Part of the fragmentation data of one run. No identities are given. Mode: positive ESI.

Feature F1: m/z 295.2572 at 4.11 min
1. 107.085 (207)
2. 111.080 (128)
3. 125.096 (198)
4. 137.097 (156)
5. 147.117 (152)
6. 151.112 (162)
7. 161.131 (171)
8. 163.112 (122)
9. 171.103 (259)
10. 259.206 (274)
11. 261.183 (134)
12. 277.215 (1000)
13. 278.219 (229)
14. 293.177 (131)

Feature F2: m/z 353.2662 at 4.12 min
1. 107.088 (129)
2. 122.163 (129)
3. 140.152 (140)
4. 141.052 (129)
5. 165.121 (140)
6. 205.196 (140)
7. 230.082 (135)
8. 253.173 (140)
9. 267.131 (135)
10. 295.233 (135)
11. 304.220 (140)
12. 330.047 (146)
13. 335.199 (140)
14. 351.214 (1000)

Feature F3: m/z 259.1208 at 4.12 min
1. 103.055 (159)
2. 103.073 (166)
3. 106.037 (185)
4. 106.086 (781)
5. 155.149 (185)
6. 163.078 (172)
7. 164.085 (285)
8. 167.138 (285)
9. 169.058 (172)
10. 183.144 (179)
11. 199.171 (1000)
12. 200.175 (258)
13. 225.148 (172)
14. 227.163 (166)

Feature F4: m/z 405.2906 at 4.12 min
1. 125.096 (47)
2. 171.101 (81)
3. 189.112 (103)
4. 217.145 (206)
5. 227.128 (195)
6. 228.131 (35)
7. 245.138 (339)
8. 246.140 (33)
9. 369.228 (258)
10. 370.230 (62)
11. 387.238 (1000)
12. 388.241 (256)
13. 389.239 (54)

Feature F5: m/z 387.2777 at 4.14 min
1. 107.086 (453)
2. 125.102 (719)
3. 139.108 (594)
4. 171.101 (609)
5. 189.110 (734)
6. 227.128 (1000)
7. 227.166 (437)
8. 228.130 (469)
9. 229.141 (547)
10. 293.209 (547)
11. 309.231 (578)
12. 352.213 (516)
13. 367.120 (562)
14. 369.220 (875)

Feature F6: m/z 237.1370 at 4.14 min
1. 105.033 (617)
2. 106.038 (71)
3. 133.102 (36)
4. 151.107 (36)
5. 161.129 (39)
6. 163.075 (1000)
7. 164.076 (113)
8. 192.120 (33)
9. 195.110 (31)
10. 199.147 (33)
11. 212.097 (31)
12. 220.111 (33)
13. 235.170 (36)
14. 235.216 (31)

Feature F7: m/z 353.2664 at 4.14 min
1. 95.051 (156)
2. 105.036 (162)
3. 105.067 (169)
4. 125.094 (266)
5. 131.088 (169)
6. 203.105 (175)
7. 209.050 (234)
8. 239.147 (169)
9. 243.093 (156)
10. 269.058 (156)
11. 301.201 (169)
12. 308.172 (156)
13. 351.172 (318)
14. 351.212 (1000)

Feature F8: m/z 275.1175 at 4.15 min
1. 107.082 (818)
2. 129.058 (909)
3. 130.064 (758)
4. 143.109 (727)
5. 148.128 (848)
6. 152.079 (727)
7. 181.116 (727)
8. 195.060 (848)
9. 213.091 (1000)
10. 229.070 (758)
11. 235.118 (848)
12. 237.034 (909)
13. 246.153 (818)
14. 259.208 (848)

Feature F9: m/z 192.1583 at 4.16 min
1. 84.989 (89)
2. 91.053 (263)
3. 100.075 (96)
4. 105.030 (68)
5. 105.974 (68)
6. 116.054 (75)
7. 119.049 (1000)
8. 120.053 (300)
9. 121.056 (92)
10. 123.046 (68)
11. 131.057 (68)
12. 135.118 (116)
13. 145.028 (92)
14. 162.987 (68)

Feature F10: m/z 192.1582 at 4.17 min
1. 91.052 (49)
2. 93.071 (90)
3. 98.955 (44)
4. 100.076 (56)
5. 107.084 (81)
6. 118.970 (46)
7. 119.049 (1000)
8. 120.051 (92)
9. 123.046 (41)
10. 146.040 (51)
11. 151.022 (41)
12. 157.863 (41)
13. 161.058 (44)
14. 172.031 (44)

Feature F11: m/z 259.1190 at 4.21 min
1. 105.033 (1000)
2. 128.060 (460)
3. 147.118 (440)
4. 161.132 (500)
5. 163.071 (660)
6. 164.080 (520)
7. 173.023 (540)
8. 186.072 (460)
9. 186.127 (480)
10. 206.106 (460)
11. 212.201 (480)
12. 225.148 (480)
13. 227.163 (460)
14. 238.122 (500)

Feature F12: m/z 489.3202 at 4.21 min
1. 163.113 (217)
2. 227.127 (523)
3. 245.138 (445)
4. 261.110 (185)
5. 265.143 (461)
6. 283.152 (512)
7. 284.154 (205)
8. 295.146 (161)
9. 301.158 (327)
10. 355.175 (280)
11. 435.236 (461)
12. 453.250 (343)
13. 471.257 (1000)
14. 472.262 (441)

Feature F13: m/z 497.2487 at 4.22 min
1. 131.081 (61)
2. 175.109 (61)
3. 259.093 (833)
4. 260.098 (161)
5. 261.110 (1000)
6. 262.112 (126)
7. 268.221 (54)
8. 337.099 (67)
9. 340.135 (61)
10. 445.260 (61)
11. 461.344 (55)
12. 495.217 (61)
13. 495.256 (69)
14. 495.284 (61)

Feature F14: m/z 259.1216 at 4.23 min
1. 117.088 (424)
2. 131.105 (407)
3. 137.058 (695)
4. 139.072 (424)
5. 157.099 (424)
6. 163.073 (576)
7. 164.080 (627)
8. 169.066 (458)
9. 191.110 (458)
10. 210.115 (441)
11. 211.076 (458)
12. 227.129 (441)
13. 245.068 (1000)
14. 245.138 (627)

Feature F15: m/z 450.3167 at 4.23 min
1. 97.099 (31)
2. 107.085 (37)
3. 125.096 (35)
4. 171.103 (96)
5. 227.127 (506)
6. 228.132 (125)
7. 245.139 (1000)
8. 246.143 (109)
9. 247.142 (38)
10. 397.221 (212)
11. 398.228 (98)
12. 415.232 (628)
13. 416.241 (137)
14. 417.241 (45)

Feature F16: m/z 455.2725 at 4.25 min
1. 148.123 (658)
2. 167.112 (790)
3. 222.100 (711)
4. 238.158 (684)
5. 267.124 (948)
6. 299.072 (842)
7. 299.185 (1000)
8. 309.171 (711)
9. 319.055 (711)
10. 334.134 (790)
11. 345.177 (684)
12. 379.216 (684)
13. 401.186 (737)
14. 453.249 (868)

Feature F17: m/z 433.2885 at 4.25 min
1. 125.091 (73)
2. 171.102 (146)
3. 189.112 (87)
4. 227.128 (719)
5. 235.130 (63)
6. 245.138 (1000)
7. 246.143 (123)
8. 259.157 (101)
9. 261.108 (93)
10. 293.141 (69)
11. 397.219 (302)
12. 415.229 (472)
13. 416.232 (140)
14. 431.242 (61)

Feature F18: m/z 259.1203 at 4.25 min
1. 110.105 (548)
2. 121.102 (548)
3. 129.066 (643)
4. 137.094 (834)
5. 142.062 (572)
6. 143.069 (548)
7. 163.071 (524)
8. 164.084 (857)
9. 176.060 (666)
10. 183.087 (595)
11. 209.085 (572)
12. 212.071 (619)
13. 223.127 (857)
14. 257.247 (1000)

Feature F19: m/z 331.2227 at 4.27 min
1. 105.034 (222)
2. 141.093 (127)
3. 149.060 (1000)
4. 149.098 (69)
5. 150.062 (78)
6. 177.087 (194)
7. 223.170 (69)
8. 226.214 (97)
9. 256.102 (75)
10. 273.114 (72)
11. 277.144 (66)
12. 311.181 (75)
13. 314.279 (108)
14. 329.128 (78)

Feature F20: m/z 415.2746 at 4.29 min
1. 91.056 (77)
2. 97.099 (143)
3. 125.097 (256)
4. 153.092 (91)
5. 171.103 (526)
6. 189.111 (463)
7. 227.127 (1000)
8. 228.133 (189)
9. 229.135 (71)
10. 235.133 (89)
11. 261.110 (123)
12. 397.223 (308)
13. 398.227 (69)
14. 399.231 (71)

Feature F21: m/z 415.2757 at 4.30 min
1. 107.086 (88)
2. 125.097 (191)
3. 143.103 (93)
4. 171.101 (419)
5. 175.112 (64)
6. 189.112 (397)
7. 199.129 (111)
8. 227.129 (1000)
9. 228.132 (145)
10. 251.161 (79)
11. 261.108 (154)
12. 379.208 (72)
13. 397.222 (370)
14. 398.230 (91)

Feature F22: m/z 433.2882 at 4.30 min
1. 97.102 (33)
2. 107.086 (31)
3. 125.096 (75)
4. 171.102 (76)
5. 189.111 (41)
6. 227.128 (873)
7. 228.131 (120)
8. 245.138 (648)
9. 246.140 (83)
10. 397.223 (307)
11. 398.225 (145)
12. 415.233 (1000)
13. 416.235 (316)
14. 417.238 (71)

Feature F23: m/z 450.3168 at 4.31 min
1. 97.101 (66)
2. 125.094 (61)
3. 171.034 (51)
4. 227.126 (582)
5. 228.130 (64)
6. 245.139 (458)
7. 246.140 (86)
8. 333.204 (58)
9. 397.223 (298)
10. 398.225 (105)
11. 415.234 (1000)
12. 416.236 (232)
13. 417.238 (102)
14. 448.239 (58)

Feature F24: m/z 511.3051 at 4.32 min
1. 121.071 (659)
2. 137.064 (854)
3. 164.126 (683)
4. 201.087 (634)
5. 203.117 (634)
6. 249.106 (805)
7. 285.158 (707)
8. 287.152 (683)
9. 359.251 (634)
10. 363.204 (1000)
11. 475.300 (781)
12. 491.286 (927)
13. 494.271 (732)
14. 509.295 (805)

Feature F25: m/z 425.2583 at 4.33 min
1. 136.925 (318)
2. 175.104 (318)
3. 201.081 (365)
4. 233.080 (306)
5. 233.126 (306)
6. 237.103 (424)
7. 260.113 (447)
8. 261.012 (400)
9. 261.108 (612)
10. 262.115 (741)
11. 387.195 (412)
12. 393.226 (400)
13. 407.293 (341)
14. 423.229 (1000)

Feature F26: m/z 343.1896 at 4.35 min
1. 105.033 (419)
2. 111.079 (83)
3. 123.079 (63)
4. 125.097 (68)
5. 153.093 (61)
6. 163.075 (1000)
7. 164.078 (159)
8. 179.109 (61)
9. 211.133 (85)
10. 253.161 (61)
11. 271.229 (87)
12. 293.208 (214)
13. 307.181 (74)
14. 328.252 (98)

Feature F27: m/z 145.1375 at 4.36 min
1. 100.995 (438)
2. 103.075 (479)
3. 104.006 (646)
4. 109.103 (521)
5. 115.040 (646)
6. 115.075 (687)
7. 117.092 (1000)
8. 122.016 (500)
9. 122.978 (458)
10. 131.066 (416)
11. 137.099 (500)
12. 140.984 (396)

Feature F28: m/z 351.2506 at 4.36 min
1. 105.069 (149)
2. 121.036 (169)
3. 125.021 (169)
4. 134.062 (156)
5. 135.081 (149)
6. 165.124 (143)
7. 182.102 (143)
8. 191.104 (175)
9. 196.136 (143)
10. 209.148 (149)
11. 221.156 (149)
12. 234.122 (195)
13. 349.154 (195)
14. 349.197 (1000)

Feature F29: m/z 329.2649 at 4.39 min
1. 105.033 (260)
2. 109.063 (142)
3. 123.079 (114)
4. 143.002 (110)
5. 149.060 (1000)
6. 155.103 (154)
7. 167.112 (126)
8. 208.086 (110)
9. 211.133 (122)
10. 211.171 (118)
11. 262.115 (130)
12. 293.212 (453)
13. 295.225 (220)
14. 311.188 (181)

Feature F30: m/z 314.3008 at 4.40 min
1. 105.035 (382)
2. 111.043 (66)
3. 123.121 (69)
4. 129.091 (83)
5. 141.094 (109)
6. 149.060 (1000)
7. 150.063 (109)
8. 151.068 (63)
9. 193.091 (66)
10. 202.081 (72)
11. 212.981 (63)
12. 249.206 (72)
13. 259.165 (103)
14. 278.240 (144)

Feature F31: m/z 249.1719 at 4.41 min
1. 107.086 (170)
2. 115.056 (163)
3. 117.088 (177)
4. 121.098 (150)
5. 133.104 (144)
6. 161.102 (137)
7. 165.073 (137)
8. 175.083 (222)
9. 179.035 (137)
10. 190.169 (157)
11. 191.204 (144)
12. 224.111 (183)
13. 237.104 (150)
14. 247.132 (1000)

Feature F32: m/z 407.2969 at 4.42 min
1. 121.038 (573)
2. 139.051 (512)
3. 140.055 (463)
4. 171.102 (463)
5. 217.142 (463)
6. 227.127 (500)
7. 277.144 (354)
8. 363.200 (402)
9. 369.226 (914)
10. 371.245 (1000)
11. 387.236 (695)
12. 388.238 (415)
13. 405.185 (463)
14. 405.221 (463)

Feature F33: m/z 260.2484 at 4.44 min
1. 106.085 (1000)
2. 117.065 (112)
3. 138.055 (131)
4. 150.058 (103)
5. 153.017 (103)
6. 174.155 (98)
7. 177.088 (122)
8. 199.170 (472)
9. 200.192 (140)
10. 205.156 (103)
11. 223.041 (103)
12. 224.138 (122)
13. 242.212 (103)
14. 251.106 (131)

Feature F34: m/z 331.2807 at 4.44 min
1. 105.033 (303)
2. 149.059 (1000)
3. 150.062 (150)
4. 167.105 (119)
5. 169.077 (80)
6. 169.123 (73)
7. 203.108 (92)
8. 214.108 (83)
9. 277.217 (98)
10. 288.243 (104)
11. 289.246 (125)
12. 295.225 (86)
13. 296.236 (76)
14. 304.130 (80)

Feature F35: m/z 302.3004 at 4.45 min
1. 107.074 (64)
2. 109.103 (72)
3. 147.082 (74)
4. 183.177 (86)
5. 223.174 (57)
6. 224.236 (68)
7. 236.237 (150)
8. 248.248 (80)
9. 249.226 (123)
10. 264.239 (61)
11. 266.248 (1000)
12. 267.251 (197)
13. 284.257 (102)
14. 285.205 (59)

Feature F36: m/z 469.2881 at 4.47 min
1. 107.084 (413)
2. 127.113 (571)
3. 227.124 (555)
4. 233.074 (555)
5. 245.040 (397)
6. 245.141 (413)
7. 261.110 (1000)
8. 279.160 (460)
9. 279.203 (444)
10. 281.157 (397)
11. 309.161 (413)
12. 350.148 (460)
13. 466.246 (460)
14. 467.276 (746)

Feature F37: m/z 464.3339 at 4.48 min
1. 199.138 (584)
2. 203.139 (385)
3. 217.149 (477)
4. 225.114 (415)
5. 245.140 (692)
6. 249.108 (815)
7. 261.107 (677)
8. 265.182 (523)
9. 305.135 (1000)
10. 342.159 (400)
11. 427.267 (785)
12. 430.252 (554)
13. 461.251 (584)
14. 462.259 (400)

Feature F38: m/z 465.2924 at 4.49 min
1. 140.072 (417)
2. 145.101 (483)
3. 203.142 (383)
4. 259.143 (433)
5. 261.115 (533)
6. 273.200 (400)
7. 299.141 (467)
8. 311.147 (417)
9. 372.178 (417)
10. 377.169 (383)
11. 385.196 (383)
12. 429.242 (400)
13. 446.997 (400)
14. 463.268 (1000)

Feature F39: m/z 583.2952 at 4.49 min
1. 102.067 (628)
2. 134.094 (674)
3. 155.055 (628)
4. 184.093 (674)
5. 189.046 (628)
6. 241.135 (651)
7. 265.154 (628)
8. 267.154 (884)
9. 322.174 (698)
10. 413.250 (651)
11. 523.215 (698)
12. 580.358 (1000)
13. 581.245 (744)
14. 581.369 (861)

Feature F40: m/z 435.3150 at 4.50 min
1. 178.998 (337)
2. 227.128 (400)
3. 229.154 (253)
4. 235.152 (253)
5. 241.082 (274)
6. 245.139 (590)
7. 247.133 (274)
8. 251.131 (263)
9. 267.149 (337)
10. 377.173 (263)
11. 381.219 (390)
12. 402.270 (295)
13. 417.248 (305)
14. 433.254 (1000)

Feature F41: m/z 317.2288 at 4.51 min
1. 101.059 (224)
2. 105.034 (375)
3. 111.044 (380)
4. 129.055 (558)
5. 135.115 (130)
6. 149.060 (1000)
7. 150.062 (238)
8. 153.127 (391)
9. 171.137 (317)
10. 235.171 (88)
11. 263.198 (93)
12. 281.174 (190)
13. 282.174 (137)
14. 299.185 (204)

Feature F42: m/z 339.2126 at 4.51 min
1. 95.047 (71)
2. 125.099 (75)
3. 134.067 (78)
4. 212.091 (81)
5. 218.113 (78)
6. 247.083 (71)
7. 250.105 (96)
8. 262.090 (75)
9. 291.196 (87)
10. 293.208 (109)
11. 303.207 (78)
12. 320.111 (75)
13. 323.217 (78)
14. 337.105 (1000)

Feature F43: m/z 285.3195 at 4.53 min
1. 125.095 (41)
2. 240.233 (1000)
3. 241.237 (183)
4. 242.241 (37)
5. 249.178 (37)
6. 256.156 (31)
7. 283.191 (36)

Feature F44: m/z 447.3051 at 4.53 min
1. 105.069 (135)
2. 107.086 (135)
3. 149.025 (190)
4. 149.062 (213)
5. 193.088 (152)
6. 203.131 (148)
7. 227.128 (432)
8. 241.145 (506)
9. 245.138 (245)
10. 259.153 (345)
11. 411.236 (400)
12. 413.254 (139)
13. 429.248 (1000)
14. 430.253 (268)

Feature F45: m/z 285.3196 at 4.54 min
1. 106.086 (47)
2. 175.114 (41)
3. 201.113 (32)
4. 240.232 (1000)
5. 241.235 (275)
6. 242.237 (50)
7. 249.147 (43)
8. 249.184 (41)
9. 283.158 (41)
10. 283.690 (31)

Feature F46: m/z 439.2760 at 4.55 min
1. 91.056 (431)
2. 97.066 (552)
3. 119.091 (483)
4. 142.096 (448)
5. 187.118 (448)
6. 201.128 (672)
7. 219.112 (414)
8. 237.113 (483)
9. 251.127 (414)
10. 287.136 (431)
11. 315.111 (448)
12. 326.090 (483)
13. 363.219 (621)
14. 437.257 (1000)

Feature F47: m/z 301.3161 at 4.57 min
1. 240.233 (1000)
2. 241.237 (218)
3. 299.157 (35)

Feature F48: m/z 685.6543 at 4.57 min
1. 117.073 (47)
2. 183.174 (57)
3. 240.230 (1000)
4. 241.234 (118)
5. 343.296 (663)
6. 344.296 (156)
7. 375.873 (54)
8. 378.239 (59)
9. 409.000 (63)
10. 495.217 (48)
11. 497.285 (48)
12. 509.216 (56)
13. 547.041 (54)
14. 682.379 (50)

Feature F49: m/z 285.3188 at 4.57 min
1. 95.048 (124)
2. 106.086 (129)
3. 125.097 (135)
4. 172.948 (124)
5. 181.127 (129)
6. 183.131 (129)
7. 191.181 (129)
8. 204.098 (140)
9. 240.233 (1000)
10. 241.238 (191)
11. 249.178 (135)
12. 266.164 (146)
13. 268.277 (140)
14. 283.143 (129)

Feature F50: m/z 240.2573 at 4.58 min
1. 105.035 (428)
2. 106.038 (154)
3. 111.986 (61)
4. 139.108 (59)
5. 150.099 (66)
6. 153.088 (59)
7. 160.114 (56)
8. 163.075 (1000)
9. 164.079 (96)
10. 183.175 (125)
11. 189.095 (61)
12. 199.107 (66)
13. 213.103 (82)
14. 223.195 (59)

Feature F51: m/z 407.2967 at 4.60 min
1. 119.045 (375)
2. 123.081 (361)
3. 139.015 (347)
4. 139.051 (1000)
5. 145.066 (347)
6. 156.077 (361)
7. 203.034 (361)
8. 261.259 (361)
9. 266.108 (459)
10. 267.128 (361)
11. 313.666 (389)
12. 378.699 (361)
13. 388.192 (389)
14. 405.251 (500)

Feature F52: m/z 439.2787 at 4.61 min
1. 105.071 (480)
2. 113.057 (520)
3. 125.099 (500)
4. 129.996 (500)
5. 133.062 (500)
6. 167.151 (520)
7. 211.139 (480)
8. 227.129 (500)
9. 257.095 (480)
10. 284.108 (500)
11. 383.130 (840)
12. 419.244 (520)
13. 437.208 (720)
14. 437.252 (1000)

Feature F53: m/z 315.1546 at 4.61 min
1. 105.034 (299)
2. 106.039 (154)
3. 149.059 (1000)
4. 150.062 (147)
5. 169.123 (65)
6. 177.058 (54)
7. 183.034 (54)
8. 183.082 (54)
9. 197.115 (122)
10. 209.044 (58)
11. 224.099 (56)
12. 228.101 (58)
13. 237.110 (58)
14. 257.075 (56)

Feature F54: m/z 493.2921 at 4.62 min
1. 150.099 (318)
2. 183.139 (365)
3. 213.152 (318)
4. 215.102 (294)
5. 223.147 (318)
6. 239.110 (306)
7. 277.121 (329)
8. 305.144 (294)
9. 337.172 (294)
10. 457.285 (365)
11. 459.299 (659)
12. 491.256 (506)
13. 491.297 (1000)
14. 491.343 (353)

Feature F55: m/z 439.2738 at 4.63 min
1. 105.032 (379)
2. 112.992 (379)
3. 177.053 (424)
4. 179.109 (394)
5. 180.966 (349)
6. 245.074 (424)
7. 276.115 (379)
8. 321.207 (394)
9. 335.127 (364)
10. 343.182 (470)
11. 404.281 (364)
12. 419.163 (379)
13. 436.283 (500)
14. 437.251 (1000)

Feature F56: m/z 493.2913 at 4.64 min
1. 99.041 (521)
2. 107.090 (1000)
3. 109.062 (521)
4. 139.113 (562)
5. 163.114 (875)
6. 181.077 (542)
7. 198.130 (521)
8. 246.143 (542)
9. 277.873 (521)
10. 306.138 (521)
11. 437.210 (521)
12. 456.268 (521)
13. 491.269 (792)
14. 491.308 (917)

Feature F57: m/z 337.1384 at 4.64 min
1. 152.067 (79)
2. 175.090 (64)
3. 185.051 (64)
4. 211.102 (79)
5. 243.142 (67)
6. 269.228 (70)
7. 275.766 (70)
8. 283.144 (64)
9. 305.293 (67)
10. 317.214 (96)
11. 320.178 (76)
12. 334.272 (64)
13. 335.181 (312)
14. 335.219 (1000)

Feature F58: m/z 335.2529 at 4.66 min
1. 93.082 (684)
2. 106.038 (895)
3. 123.075 (658)
4. 139.110 (684)
5. 149.058 (1000)
6. 150.064 (816)
7. 189.131 (658)
8. 226.109 (790)
9. 229.079 (737)
10. 273.183 (632)
11. 277.118 (632)
12. 293.126 (684)
13. 319.148 (658)
14. 333.173 (816)

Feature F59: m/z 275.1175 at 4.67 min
1. 105.035 (952)
2. 107.082 (524)
3. 152.845 (548)
4. 202.053 (833)
5. 212.082 (643)
6. 217.194 (500)
7. 229.997 (524)
8. 238.180 (524)
9. 243.093 (857)
10. 247.927 (500)
11. 257.248 (1000)
12. 267.053 (500)
13. 267.092 (548)
14. 272.126 (643)

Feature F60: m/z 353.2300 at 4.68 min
1. 153.092 (369)
2. 175.114 (400)
3. 193.118 (369)
4. 217.121 (385)
5. 243.097 (400)
6. 262.128 (400)
7. 285.128 (385)
8. 303.191 (554)
9. 333.217 (477)
10. 334.239 (1000)
11. 335.184 (446)
12. 337.245 (446)
13. 337.274 (400)
14. 351.219 (862)

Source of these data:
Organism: Homo sapiens
Instrument: maXis
Material: skin swab
Title: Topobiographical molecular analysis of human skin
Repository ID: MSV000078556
